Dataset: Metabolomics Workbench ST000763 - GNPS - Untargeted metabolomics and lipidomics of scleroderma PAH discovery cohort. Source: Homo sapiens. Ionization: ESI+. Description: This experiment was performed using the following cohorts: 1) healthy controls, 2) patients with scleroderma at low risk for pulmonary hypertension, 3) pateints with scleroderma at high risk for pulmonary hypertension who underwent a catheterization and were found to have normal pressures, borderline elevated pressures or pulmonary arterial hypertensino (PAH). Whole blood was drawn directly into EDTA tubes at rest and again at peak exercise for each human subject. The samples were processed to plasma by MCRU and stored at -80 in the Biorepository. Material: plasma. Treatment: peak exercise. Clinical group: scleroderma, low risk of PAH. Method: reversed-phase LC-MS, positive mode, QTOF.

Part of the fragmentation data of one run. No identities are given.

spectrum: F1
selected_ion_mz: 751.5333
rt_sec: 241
peaks:
  100.1150: 112
  184.0729: 44
  647.3888: 22
  691.2630: 60
  691.3447: 22
  691.3735: 12
  710.3687: 30
  751.5402: 999

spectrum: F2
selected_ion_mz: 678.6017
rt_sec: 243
peaks:
  100.1111: 164
  184.0773: 47
  320.1990: 43
  561.5002: 46
  618.2324: 17
  618.3956: 28
  618.4473: 78
  618.4698: 74
  661.4379: 88
  678.6014: 999

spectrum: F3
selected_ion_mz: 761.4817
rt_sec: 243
peaks:
  179.1057: 43
  219.1736: 871
  688.3890: 34
  744.4544: 106
  761.4817: 999

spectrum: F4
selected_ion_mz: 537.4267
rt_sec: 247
peaks:
  59.0616: 160
  113.0636: 15
  282.0588: 48
  375.2599: 194
  433.2982: 179
  450.2933: 30
  477.3003: 188
  477.3342: 94
  537.4217: 999

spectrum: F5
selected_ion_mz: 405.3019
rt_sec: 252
peaks:
  71.0863: 122
  71.0910: 75
  101.1179: 60
  149.0208: 450
  322.2037: 249
  322.2293: 160
  342.9601: 37
  344.9730: 37
  363.1826: 113
  405.2972: 999

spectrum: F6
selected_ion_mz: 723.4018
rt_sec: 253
peaks:
  59.0595: 13
  59.0652: 104
  164.9170: 7
  603.4366: 42
  663.4006: 59
  723.3991: 999

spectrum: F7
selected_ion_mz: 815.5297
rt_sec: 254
peaks:
  88.0768: 39
  100.1096: 18
  184.0742: 18
  425.4343: 31
  490.3909: 20
  695.3694: 59
  755.3468: 87
  755.4084: 91
  797.5160: 13
  815.5300: 999

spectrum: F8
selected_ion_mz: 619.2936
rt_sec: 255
peaks:
  117.0103: 22
  305.0923: 5
  361.1604: 25
  519.2260: 10
  563.2249: 32
  589.2775: 164
  619.2915: 999

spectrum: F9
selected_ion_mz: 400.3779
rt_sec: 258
peaks:
  74.0975: 53
  88.0767: 224
  88.1131: 415
  116.1060: 78
  200.0740: 44
  300.1635: 60
  325.3022: 43
  325.3138: 103
  383.2832: 107
  400.3749: 999

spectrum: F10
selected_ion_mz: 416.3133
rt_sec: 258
peaks:
  88.1148: 557
  135.0788: 499
  191.1459: 190
  193.1242: 149
  247.2074: 236
  287.1617: 477
  315.1401: 160
  399.2430: 360
  399.2902: 155
  416.3109: 999

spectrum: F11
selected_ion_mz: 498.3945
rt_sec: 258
peaks:
  100.1127: 446
  199.0768: 49
  257.2422: 58
  299.1599: 333
  344.9416: 250
  372.9738: 559
  378.2835: 118
  399.2482: 999
  403.0248: 49
  413.2738: 49

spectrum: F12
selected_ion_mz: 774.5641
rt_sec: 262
peaks:
  184.0726: 201
  756.5472: 644
  774.5612: 999

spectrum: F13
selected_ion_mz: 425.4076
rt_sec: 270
peaks:
  88.0772: 999
  88.1127: 740
  100.1156: 59
  208.1817: 46
  240.1616: 100
  324.2288: 58
  325.3429: 58
  326.2873: 58
  408.3379: 65
  425.4076: 445

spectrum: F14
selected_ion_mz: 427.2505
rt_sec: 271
peaks:
  100.1116: 94
  101.1111: 53
  101.1194: 28
  164.9835: 206
  178.9990: 246
  194.9975: 10
  247.0618: 213
  306.9559: 49
  329.1395: 38
  427.2530: 999

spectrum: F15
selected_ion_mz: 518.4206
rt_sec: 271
peaks:
  100.1131: 401
  102.0912: 49
  305.1379: 40
  361.1978: 169
  417.1570: 281
  417.2537: 157
  473.2301: 89
  473.3014: 87
  473.3215: 179
  518.4193: 999

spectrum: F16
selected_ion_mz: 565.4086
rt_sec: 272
peaks:
  147.0597: 64
  201.1242: 75
  413.3233: 999
  431.3338: 441
  431.3463: 55
  565.4059: 586

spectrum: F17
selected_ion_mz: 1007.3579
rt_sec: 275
peaks:
  463.0437: 8
  479.0792: 34
  895.2276: 391
  951.2914: 205
  1007.3564: 999

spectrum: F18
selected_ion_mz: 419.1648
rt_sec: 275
peaks:
  127.1439: 55
  149.0215: 140
  149.0289: 30
  228.9985: 29
  275.1536: 48
  275.1664: 48
  293.1758: 50
  337.1910: 143
  358.9177: 166
  419.1707: 999

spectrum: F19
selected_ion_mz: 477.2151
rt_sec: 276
peaks:
  159.0804: 32
  215.1450: 106
  223.0509: 145
  271.2061: 199
  279.1156: 229
  305.0356: 119
  335.1775: 513
  361.0984: 287
  417.1597: 999
  477.2165: 47

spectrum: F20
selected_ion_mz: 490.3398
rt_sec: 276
peaks:
  83.0880: 86
  100.1133: 618
  249.0727: 115
  305.1302: 257
  361.1948: 734
  391.2640: 23
  391.2920: 57
  417.2548: 362
  473.3161: 999
  490.3420: 51

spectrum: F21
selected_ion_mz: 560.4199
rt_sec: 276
peaks:
  88.0779: 39
  88.1140: 504
  473.3063: 999

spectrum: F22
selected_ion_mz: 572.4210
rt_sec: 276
peaks:
  100.1128: 129
  414.2692: 21
  417.1530: 157
  417.1844: 125
  417.2636: 83
  430.9799: 149
  451.3634: 109
  473.2274: 67
  473.3183: 222
  572.4201: 999

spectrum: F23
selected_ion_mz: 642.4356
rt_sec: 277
peaks:
  456.1295: 31
  505.3531: 52
  509.1875: 44
  512.1920: 121
  513.1987: 146
  568.2492: 52
  569.2630: 126
  624.3218: 32
  625.3215: 999
  625.4061: 75

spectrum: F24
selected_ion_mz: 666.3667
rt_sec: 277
peaks:
  335.1759: 21
  433.1516: 31
  453.1253: 29
  509.1848: 121
  565.2476: 97
  621.3098: 999
  666.3680: 970

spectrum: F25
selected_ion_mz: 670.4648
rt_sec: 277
peaks:
  385.3082: 25
  513.1959: 88
  568.2629: 216
  588.4104: 63
  621.3197: 97
  623.3179: 291
  624.3260: 291
  625.3219: 999
  629.3351: 260
  640.7886: 49

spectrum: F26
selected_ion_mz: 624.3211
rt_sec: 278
peaks:
  224.0549: 27
  280.1169: 22
  455.1292: 48
  456.1277: 41
  510.1896: 25
  511.1898: 117
  512.1935: 172
  567.2502: 36
  568.2563: 132
  624.3184: 999

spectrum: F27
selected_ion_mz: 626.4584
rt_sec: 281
peaks:
  433.4049: 999
  457.3999: 105
  509.1944: 92
  513.1903: 79
  529.4341: 71
  566.2430: 102
  566.2645: 247
  573.4067: 103
  609.4185: 71
  626.4626: 206

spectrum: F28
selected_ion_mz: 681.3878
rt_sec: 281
peaks:
  215.1437: 24
  223.0520: 51
  271.2063: 68
  279.1151: 78
  335.1778: 120
  453.1226: 123
  509.1857: 452
  565.2484: 412
  621.3093: 999
  622.3159: 33

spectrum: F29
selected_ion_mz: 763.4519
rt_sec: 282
peaks:
  143.1176: 140
  143.1543: 999
  643.2932: 31
  703.3018: 170
  763.4500: 545

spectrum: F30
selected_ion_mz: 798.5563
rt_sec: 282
peaks:
  178.1372: 17
  178.1610: 16
  184.0736: 168
  556.5242: 26
  644.2856: 47
  718.5478: 13
  718.5951: 31
  770.5331: 39
  780.5535: 485
  798.5652: 999

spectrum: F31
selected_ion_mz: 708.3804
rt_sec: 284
peaks:
  88.0765: 178
  88.1134: 999
  509.1849: 47
  565.2483: 44
  621.3081: 467
  706.1488: 51

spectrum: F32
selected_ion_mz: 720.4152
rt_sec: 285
peaks:
  83.0870: 13
  100.1131: 160
  184.0733: 7
  509.1845: 9
  565.2454: 8
  621.3091: 140
  718.1139: 12
  720.4125: 999

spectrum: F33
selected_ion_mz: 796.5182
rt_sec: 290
peaks:
  184.0730: 220
  264.2687: 133
  518.4864: 191
  536.5029: 285
  613.4750: 104
  698.5539: 999
  711.5269: 96
  716.5663: 353
  736.2635: 101
  737.4731: 170

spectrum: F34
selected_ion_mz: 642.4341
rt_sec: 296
peaks:
  105.0709: 111
  111.0451: 26
  249.1086: 31
  385.2908: 71
  505.3374: 54
  505.3595: 40
  519.3168: 25
  625.3304: 91
  625.4086: 999
  642.4396: 681

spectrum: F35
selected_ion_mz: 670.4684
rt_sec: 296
peaks:
  105.0686: 74
  119.0836: 50
  129.0515: 34
  385.2975: 249
  519.3804: 52
  625.3259: 57
  625.4159: 352
  653.4129: 39
  653.4535: 252
  670.4634: 999

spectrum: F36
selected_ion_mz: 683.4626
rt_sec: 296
peaks:
  59.0618: 53
  511.1857: 34
  545.2810: 21
  610.2693: 22
  622.2973: 24
  622.3383: 27
  623.3056: 146
  623.3314: 90
  623.4461: 84
  683.4627: 999

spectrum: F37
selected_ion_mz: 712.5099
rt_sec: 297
peaks:
  88.1125: 999
  100.1155: 231
  469.3787: 214
  529.4362: 303
  625.4053: 165
  625.4354: 247
  650.3264: 252
  653.4310: 336
  695.4630: 260
  695.5074: 608

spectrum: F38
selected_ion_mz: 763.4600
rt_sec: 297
peaks:
  142.1405: 46
  143.1164: 46
  143.1544: 999
  217.0274: 36
  616.1773: 207
  683.5700: 76
  703.2989: 46
  703.4035: 62
  727.3676: 31
  763.4581: 918

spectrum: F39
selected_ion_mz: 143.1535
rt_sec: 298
peaks:
  58.0662: 5
  59.0630: 144
  60.0477: 11
  69.0756: 7
  84.0821: 73
  101.0663: 5
  101.1090: 136
  102.0762: 5
  102.0928: 20
  143.1554: 999

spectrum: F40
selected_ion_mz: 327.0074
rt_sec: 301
peaks:
  77.0407: 57
  80.9778: 39
  98.9855: 837
  152.0591: 132
  153.0698: 27
  174.9939: 774
  215.0293: 255
  251.0004: 659
  327.0056: 999

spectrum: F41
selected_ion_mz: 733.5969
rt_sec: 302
peaks:
  184.0731: 303
  675.5411: 999
  733.5905: 157

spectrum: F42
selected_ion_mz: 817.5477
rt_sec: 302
peaks:
  163.1131: 79
  219.1733: 145
  503.2865: 169
  576.2731: 219
  632.3328: 352
  688.3926: 713
  713.4825: 252
  744.4603: 201
  800.5094: 88
  817.5485: 999

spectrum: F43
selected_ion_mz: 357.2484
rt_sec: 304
peaks:
  85.1018: 41
  100.1100: 44
  118.9157: 24
  118.9254: 128
  162.9481: 303
  184.0734: 80
  222.0241: 131
  236.2364: 113
  348.2453: 529
  357.2456: 999

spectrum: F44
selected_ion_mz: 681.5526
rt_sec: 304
peaks:
  468.4798: 25
  474.4607: 24
  492.4736: 17
  498.4851: 141
  509.1924: 29
  565.2416: 15
  565.2640: 11
  621.3091: 82
  622.4771: 301
  681.5504: 999

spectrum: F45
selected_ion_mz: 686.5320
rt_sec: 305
peaks:
  184.0734: 388
  474.4719: 79
  514.4583: 279
  638.4550: 485
  639.4609: 39
  651.3529: 33
  675.5453: 999
  676.5351: 34
  686.5347: 517

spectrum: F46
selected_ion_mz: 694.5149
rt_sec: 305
peaks:
  280.2656: 12
  346.0034: 10
  448.7815: 14
  474.4660: 76
  492.4828: 94
  579.5343: 168
  654.4161: 27
  664.9829: 104
  677.5059: 12
  694.5132: 999

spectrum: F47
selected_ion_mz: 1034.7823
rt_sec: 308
peaks:
  104.1112: 21
  514.4881: 27
  638.4479: 232
  697.5246: 999
  698.5493: 23
  1003.6379: 28
  1034.7828: 612

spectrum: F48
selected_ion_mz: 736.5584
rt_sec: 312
peaks:
  184.0728: 199
  678.5034: 999
  736.5544: 187

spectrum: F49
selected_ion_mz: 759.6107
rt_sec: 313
peaks:
  184.0733: 262
  701.5568: 999
  759.6058: 192

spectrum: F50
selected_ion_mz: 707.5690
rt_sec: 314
peaks:
  494.4807: 31
  500.4749: 12
  500.4886: 8
  524.4993: 154
  648.4897: 266
  707.5650: 999

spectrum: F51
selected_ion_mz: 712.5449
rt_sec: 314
peaks:
  184.0728: 368
  500.4827: 23
  518.4971: 31
  540.4728: 235
  664.4680: 296
  677.5048: 22
  695.5099: 102
  701.4869: 24
  701.5600: 999
  712.5408: 676

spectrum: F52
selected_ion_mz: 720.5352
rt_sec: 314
peaks:
  100.1134: 13
  184.0737: 51
  262.2550: 13
  461.7922: 23
  500.4832: 71
  518.4918: 82
  621.3458: 428
  680.4269: 18
  690.9930: 61
  720.5339: 999

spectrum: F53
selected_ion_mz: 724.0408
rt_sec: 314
peaks:
  146.9843: 22
  540.4735: 855
  541.4769: 220
  664.4658: 999
  665.4687: 370
  722.2800: 26
  724.0342: 134

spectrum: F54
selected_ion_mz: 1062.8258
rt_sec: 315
peaks:
  184.0722: 114
  664.4636: 148
  665.4772: 34
  700.4942: 48
  701.5572: 999
  702.5664: 44
  723.5398: 750
  724.5258: 34
  724.5463: 61
  1062.8164: 841

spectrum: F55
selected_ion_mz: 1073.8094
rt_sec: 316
peaks:
  540.4728: 49
  664.4645: 126
  723.5387: 999
  724.5397: 21
  1073.8093: 722

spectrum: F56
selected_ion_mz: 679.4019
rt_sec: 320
peaks:
  59.0626: 364
  124.9984: 30
  184.0734: 999
  185.0748: 264
  186.0798: 67
  619.1763: 38
  621.3495: 216

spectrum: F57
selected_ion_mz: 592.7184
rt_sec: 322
peaks:
  55.0614: 20
  100.1140: 192
  101.1050: 27
  104.1083: 14
  149.0983: 32
  195.1295: 9
  327.3008: 96
  557.4855: 63
  575.4866: 48
  592.7159: 999

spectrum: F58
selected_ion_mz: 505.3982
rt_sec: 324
peaks:
  59.0645: 678
  127.0840: 59
  415.2527: 142
  475.2273: 38
  505.3989: 999

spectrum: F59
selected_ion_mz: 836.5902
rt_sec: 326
peaks:
  184.0731: 121
  651.5281: 26
  778.5311: 999
  836.5937: 234

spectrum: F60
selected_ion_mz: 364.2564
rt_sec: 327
peaks:
  88.1088: 64
  100.1135: 256
  162.9466: 724
  181.1447: 46
  222.0177: 51
  250.2602: 108
  322.1795: 245
  355.2432: 193
  355.2618: 193
  364.2577: 999
